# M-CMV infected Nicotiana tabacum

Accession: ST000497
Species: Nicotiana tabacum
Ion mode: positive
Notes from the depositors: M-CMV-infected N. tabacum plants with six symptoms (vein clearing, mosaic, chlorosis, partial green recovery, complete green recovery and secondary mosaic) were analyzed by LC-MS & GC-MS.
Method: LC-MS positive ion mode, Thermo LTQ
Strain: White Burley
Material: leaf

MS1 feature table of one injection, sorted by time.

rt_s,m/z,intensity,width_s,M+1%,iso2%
235,415.3,1.2e4,5,-,-
235,467.5,3.0e4,3,-,-
236,518.2,2.7e4,2,-,-
236,193.2,2.6e4,3,-,-
236,519.2,2.1e4,2,-,-
237,319.2,5.0e4,2,-,-
237,362.1,3.5e4,2,-,-
237,477.5,2.0e4,3,-,-
237,414.3,1.8e4,2,-,-
237,341.2,1.8e4,3,-,-
237,363.2,1.7e4,3,-,-
237,437.2,1.3e4,3,-,-
237,155.1,1.5e4,25,-,-
237,333.3,2.8e4,2,-,-
237,356.3,2.8e4,2,-,-
237,357.3,2.0e4,2,-,-
237,361.3,1.9e4,3,-,-
237,334.2,1.7e4,2,-,-
237,340.2,1.5e4,3,-,-
238,351.1,2.8e4,2,-,-
238,355.3,2.8e4,2,-,-
238,399.1,2.5e4,2,-,-
238,352.1,2.3e4,2,-,-
238,880.0,1.3e4,3,-,-
238,310.2,1.3e4,4,-,-
238,311.2,1.2e4,3,-,-
238,421.4,1.2e4,5,-,-
238,92.2,3.1e4,22,-,-
238,306.1,2.4e4,2,-,-
238,238.2,2.3e4,2,-,-
238,524.4,1.8e4,3,-,-
238,367.3,1.3e4,6,-,-
238,354.3,1.2e4,7,-,-
239,407.1,1.3e4,4,-,-
239,218.1,3.9e4,4,-,-
239,221.2,1.5e4,3,-,-
239,303.3,6.7e4,3,-,-
239,626.2,6.0e4,3,-,-
239,627.1,4.2e4,2,56,-
239,326.2,3.4e4,3,-,-
239,496.3,2.2e4,2,-,-
239,527.5,2.1e4,2,-,-
239,402.2,2.0e4,3,-,-
239,327.4,1.4e4,3,-,-
240,604.2,6.0e4,2,43,-
240,212.1,5.8e4,4,-,-
240,300.2,5.7e4,2,-,-
240,603.1,5.5e4,2,-,-
240,821.4,4.7e4,2,-,-
240,86.4,4.4e4,10,-,-
240,98.8,3.1e4,141,-,-
240,213.0,3.1e4,7,-,-
240,323.3,3.0e4,3,-,-
240,528.3,3.0e4,3,47,-
240,602.1,2.6e4,3,-,-
240,262.2,2.4e4,2,-,-
240,401.1,2.1e4,4,-,-
240,441.3,1.9e4,3,-,-
240,474.1,1.8e4,3,-,-
240,463.5,1.6e4,5,-,-
240,411.3,1.5e4,2,-,-
240,337.1,1.5e4,7,-,-
240,497.2,1.3e4,4,-,-
240,431.2,1.2e4,4,-,-
240,242.1,2.2e4,3,-,-
240,317.2,2.1e4,3,-,-
240,290.1,1.8e4,5,-,-
241,289.2,1.6e4,5,-,-
241,430.6,1.4e4,3,-,-
241,700.4,1.2e4,2,54,-
241,381.4,2.6e4,2,-,-
241,454.4,1.7e4,6,-,-
241,842.0,1.5e4,3,27,-
242,282.1,6.9e4,2,-,-
242,287.1,4.9e4,2,-,-
242,247.2,2.4e4,2,-,-
242,226.2,2.2e4,3,-,-
242,366.3,2.1e4,2,-,-
242,307.4,1.6e4,4,-,-
242,248.1,1.3e4,5,-,-
242,224.2,6.7e4,2,-,-
242,308.1,6.5e4,2,-,-
242,225.2,5.4e4,2,-,-
242,346.2,3.0e4,4,-,-
242,313.3,2.1e4,3,-,-
242,413.4,1.9e4,6,-,-
242,148.0,1.7e4,13,-,-
242,334.1,1.6e4,3,-,-
242,380.3,1.2e4,3,-,-
243,481.4,6.7e4,2,23,-
243,179.4,3.1e4,8,-,-
243,246.1,2.9e4,3,-,-
243,147.1,2.5e4,27,-,-
243,129.1,1.9e4,50,-,-
243,533.5,1.6e4,5,-,-
243,373.4,2.4e4,3,-,-
244,523.4,2.5e4,2,-,-
244,805.3,2.3e4,3,-,-
244,524.5,2.0e4,2,-,-
244,368.1,1.8e4,3,-,-
244,876.3,1.8e4,3,-,-
244,622.1,1.6e4,3,-,-
244,525.6,1.6e4,3,-,-
244,264.2,1.2e4,8,-,-
244,839.1,3.3e4,4,-,-
244,292.3,2.2e4,6,-,-
244,300.5,1.7e4,3,-,-
244,606.2,1.5e4,2,-,-
244,534.2,1.5e4,4,-,-
244,836.8,1.5e4,7,-,-
244,867.4,1.5e4,2,-,-
245,308.1,6.7e4,2,-,-
245,192.1,4.8e4,2,-,-
245,175.1,1.9e4,5,-,-
245,189.1,1.8e4,10,-,-
245,80.2,1.7e4,10,-,-
245,297.0,1.5e4,10,-,-
245,328.3,1.3e4,5,-,-
245,253.2,1.2e4,4,-,-
245,392.2,2.6e4,3,-,-
245,377.2,1.8e4,5,-,-
245,316.3,1.5e4,2,-,-
245,291.2,1.5e4,4,-,-
245,365.2,1.4e4,3,-,-
246,130.1,1.9e4,24,-,-
246,157.1,1.9e4,38,-,-
246,115.1,1.8e4,10,-,-
246,981.4,1.4e4,3,-,-
246,390.5,1.3e4,5,-,-
246,100.0,1.3e4,54,-,-
246,235.1,3.6e4,4,-,-
246,106.9,1.8e4,47,-,-
246,885.2,1.3e4,3,-,-
246,837.3,5.0e4,6,-,-
246,295.3,3.3e4,4,-,-
246,404.4,2.7e4,4,-,-
246,405.5,1.4e4,4,-,-
247,824.3,7.1e4,2,-,-
247,249.1,4.3e4,2,-,-
247,242.1,3.7e4,4,-,-
247,840.2,3.6e4,2,75,-
247,524.4,2.4e4,3,-,-
247,846.5,2.4e4,2,-,-
247,269.2,2.1e4,3,-,-
247,877.4,1.9e4,2,-,-
247,874.2,1.7e4,3,68,-
247,243.2,1.6e4,5,-,-
247,273.2,1.5e4,6,-,-
247,836.4,1.4e4,4,-,-
247,528.2,1.3e4,4,-,-
247,857.8,1.2e4,3,-,-
247,86.4,4.0e4,2,-,-
247,268.2,2.9e4,2,-,-
247,457.5,2.1e4,3,-,-
247,133.0,2.0e4,52,-,-
247,452.3,1.9e4,5,-,-
248,298.3,1.4e4,3,-,-
248,105.2,6.2e4,3,-,-
248,191.2,5.1e4,2,-,-
249,116.0,3.4e4,61,-,-
249,179.1,1.9e4,6,-,-
250,251.2,1.7e4,2,-,-
250,492.4,1.5e4,4,-,-
250,519.1,2.6e4,3,-,-
250,303.4,2.1e4,5,-,-
250,231.3,2.0e4,20,-,-
250,827.4,1.9e4,3,80,-
251,752.0,6.6e4,2,33,-
251,525.4,6.0e4,2,32,-
251,305.2,5.6e4,3,-,-
251,210.1,5.5e4,2,-,-
251,531.4,3.5e4,2,37,-
251,757.6,3.5e4,2,34,-
251,299.3,3.3e4,2,-,-
251,521.1,3.2e4,3,-,-
251,216.1,2.9e4,3,-,-
251,340.1,2.1e4,3,-,-
251,390.4,1.8e4,4,-,-
251,345.4,1.7e4,2,-,-
251,575.4,1.3e4,5,-,-
251,241.2,5.0e4,2,-,-
251,389.4,3.7e4,2,-,-
251,308.7,2.9e4,3,-,-
251,483.4,2.6e4,3,-,-
251,991.6,1.7e4,3,-,-
251,235.5,1.7e4,1,-,-
251,484.5,1.6e4,3,-,-
251,552.4,1.5e4,2,-,-
251,293.3,1.4e4,10,-,-
251,606.2,6.3e4,2,27,-
251,805.3,5.8e4,2,53,16
251,353.3,3.4e4,2,-,-
251,611.3,1.6e4,5,48,-
251,670.5,1.3e4,3,-,-
251,612.8,1.3e4,3,-,-
252,593.2,3.5e4,2,56,-
252,555.5,3.3e4,3,26,-
252,839.3,2.9e4,1,-,-
252,485.3,1.5e4,3,-,-
252,363.2,1.7e4,3,-,-
252,368.3,1.6e4,2,-,-
252,590.4,1.3e4,9,-,-
252,369.2,1.3e4,2,-,-
253,341.5,4.2e4,3,-,-
253,347.2,2.4e4,2,-,-
253,302.2,2.4e4,6,-,-
253,790.2,2.3e4,5,-,-
253,535.8,1.4e4,7,-,-
253,538.3,1.3e4,2,-,-
253,218.1,3.3e4,3,-,-
253,226.1,3.3e4,3,-,-
253,356.4,2.2e4,3,-,-
253,225.4,2.1e4,3,-,-
253,907.9,1.5e4,3,-,-
253,82.3,1.3e4,9,-,-
253,412.4,1.2e4,9,-,-
253,549.1,5.3e4,2,-,-
253,357.1,3.1e4,2,-,-
253,406.7,2.4e4,3,-,-
253,254.1,2.4e4,2,-,-
253,489.4,2.3e4,2,-,-
253,240.2,2.0e4,4,-,-
253,538.1,2.0e4,3,-,-
253,331.3,1.7e4,6,-,-
253,837.8,1.6e4,3,-,-
253,531.2,1.5e4,2,-,-
253,879.9,1.5e4,6,-,-
253,490.3,1.3e4,7,-,-
253,284.3,1.3e4,9,-,-
254,361.4,2.8e4,3,-,-
254,454.1,2.7e4,3,-,-
254,522.3,2.6e4,3,-,-
254,255.2,2.3e4,3,-,-
254,459.4,2.2e4,3,-,-
254,404.5,1.5e4,2,-,-
254,463.2,1.3e4,5,-,-
254,295.1,3.9e4,6,-,-
254,390.2,3.6e4,2,-,-
254,453.6,2.7e4,4,-,-
254,523.3,2.6e4,5,-,-
254,460.3,1.7e4,2,-,-
254,521.3,1.7e4,2,-,-
254,544.4,1.2e4,4,-,-
255,273.9,4.2e4,2,-,-
255,276.1,1.8e4,3,-,-
255,257.2,1.8e4,2,-,-
255,275.3,1.5e4,2,-,-
255,259.1,1.3e4,3,-,-
255,291.3,1.3e4,6,-,-
255,744.2,1.3e4,6,-,-
255,243.2,1.3e4,3,-,-
255,309.1,5.5e4,2,35,-
255,260.1,3.5e4,3,-,-
255,375.4,2.4e4,3,-,-
255,367.3,2.2e4,5,-,-
255,162.1,1.8e4,23,-,-
255,139.1,1.6e4,16,-,-
255,853.5,1.6e4,2,-,-
255,821.2,1.5e4,6,-,-
255,838.3,1.4e4,7,-,-
255,411.3,1.4e4,5,-,-
255,432.5,1.3e4,1,-,-
255,859.5,1.3e4,11,-,-
256,238.2,4.6e4,2,-,-
256,554.4,3.6e4,2,-,-
256,362.2,3.3e4,5,-,-
256,836.6,2.5e4,3,-,-
256,793.6,1.6e4,3,-,-
256,266.2,1.5e4,4,-,-
256,436.3,1.2e4,2,-,-
256,237.2,2.8e4,3,-,-
256,822.4,2.0e4,3,-,-
256,489.4,1.9e4,3,-,-
256,805.3,2.3e4,3,56,-
256,406.3,2.1e4,3,-,-
256,537.4,1.6e4,14,-,-
256,520.0,1.4e4,2,-,-
256,417.4,1.3e4,5,-,-
257,433.4,2.9e4,2,42,-
257,983.0,1.5e4,3,-,-
257,606.0,1.4e4,2,-,-
257,807.4,6.7e4,2,37,-
257,268.1,6.7e4,2,26,-
257,976.7,2.9e4,2,62,-
257,953.7,2.7e4,3,-,-
257,492.3,2.4e4,3,-,-
257,346.4,1.9e4,3,-,-
257,419.2,1.4e4,2,-,-
257,478.3,1.2e4,7,-,-
258,829.6,5.8e4,2,41,-
258,295.5,4.5e4,7,-,-
258,825.3,4.5e4,2,-,-
258,273.2,1.7e4,6,-,-
258,536.3,1.6e4,5,-,-
258,316.3,1.5e4,6,-,-
258,464.6,1.3e4,5,-,-
258,369.5,1.3e4,5,-,-
258,296.0,4.7e4,5,-,-
258,824.2,3.2e4,4,-,-
258,365.4,1.8e4,7,-,-
258,464.1,1.4e4,11,-,-
259,178.1,2.4e4,2,-,-
259,518.1,1.3e4,6,-,-
259,519.3,2.2e4,3,-,-
259,526.5,1.7e4,6,-,-
259,390.3,2.5e4,2,-,-
259,856.0,2.2e4,2,54,-
259,317.4,2.0e4,5,-,-
259,379.4,1.3e4,5,-,-
259,986.2,1.3e4,2,-,-
259,389.3,1.3e4,4,-,-
260,405.3,3.8e4,2,-,-
260,300.2,3.3e4,2,-,-
260,226.1,2.8e4,2,-,-
260,525.5,2.4e4,3,-,-
260,404.2,1.8e4,3,-,-
260,535.9,1.5e4,4,-,-
260,262.1,1.3e4,4,-,-
260,493.3,5.5e4,2,36,14
260,315.3,1.8e4,2,-,-
260,322.3,1.3e4,3,-,-
260,337.3,1.3e4,10,-,-
261,286.4,3.0e4,3,-,-
261,344.4,2.1e4,3,-,-
261,376.1,1.6e4,4,-,-
261,415.1,1.4e4,4,-,-
261,394.3,1.3e4,7,-,-
261,285.2,1.3e4,9,-,-
261,278.5,4.3e4,4,-,-
261,330.3,2.8e4,3,-,-
261,351.4,2.3e4,2,-,-
261,331.3,1.8e4,3,-,-
261,179.2,1.7e4,12,-,-
261,261.1,1.3e4,6,-,-
262,352.1,6.7e4,2,25,-
262,334.5,1.6e4,3,-,-
262,399.3,1.4e4,7,-,-
262,805.4,6.5e4,2,37,-
262,377.2,3.8e4,2,37,-
262,371.3,2.4e4,4,-,-
262,518.4,2.2e4,2,-,-
262,459.6,2.1e4,3,-,-
262,827.5,2.0e4,2,52,-
262,440.3,2.0e4,3,-,-
262,422.3,1.5e4,3,-,-
262,445.4,1.5e4,3,-,-
262,355.2,1.4e4,5,-,-
262,294.6,1.3e4,8,-,-
263,206.1,5.4e4,3,-,-
263,752.1,2.9e4,2,-,-
263,189.1,2.7e4,5,-,-
263,92.1,2.5e4,15,-,-
263,606.2,2.4e4,3,38,-
263,225.2,3.3e4,2,-,-
263,611.4,1.2e4,4,-,-
263,295.5,4.3e4,3,-,-
263,428.2,1.8e4,2,-,-
264,429.4,1.4e4,4,-,-
265,303.5,2.5e4,10,-,-
265,385.4,2.2e4,3,-,-
265,504.3,1.3e4,3,-,-
265,734.1,1.3e4,2,-,-
265,823.4,2.8e4,2,-,-
265,505.5,1.2e4,9,-,-
266,296.0,4.0e4,5,-,-
266,540.1,1.8e4,3,-,-
266,263.2,1.6e4,2,-,-
266,904.4,1.3e4,3,-,-
266,825.2,5.6e4,2,-,-
266,873.6,2.0e4,1,-,-
266,297.1,1.9e4,6,-,-
266,539.5,1.2e4,6,-,-
267,502.2,3.2e4,2,-,-
267,859.9,2.6e4,3,-,-
267,448.4,2.2e4,5,-,-
267,886.7,1.7e4,4,-,-
267,439.3,1.6e4,4,-,-
267,885.2,1.6e4,2,-,-
267,449.6,1.4e4,2,-,-
267,588.5,1.3e4,3,-,-
267,443.5,1.3e4,3,-,-
267,826.5,5.0e4,3,60,-
267,824.3,4.9e4,3,-,-
267,863.5,3.5e4,3,78,-
267,502.0,3.3e4,4,39,-
267,381.4,3.3e4,5,36,-
267,376.3,2.5e4,2,-,-
267,846.6,2.1e4,2,-,-
267,870.6,1.6e4,4,70,-
267,840.5,1.5e4,3,-,-
267,821.5,1.5e4,5,-,-
267,971.2,1.3e4,4,-,-
267,444.4,1.2e4,7,-,-
267,904.0,1.2e4,8,-,-
267,374.2,6.1e4,2,-,-
267,860.3,5.3e4,2,78,-
267,358.3,4.3e4,2,-,-
267,887.4,2.0e4,3,66,-
267,268.1,1.8e4,3,-,-
267,835.3,1.7e4,3,-,-
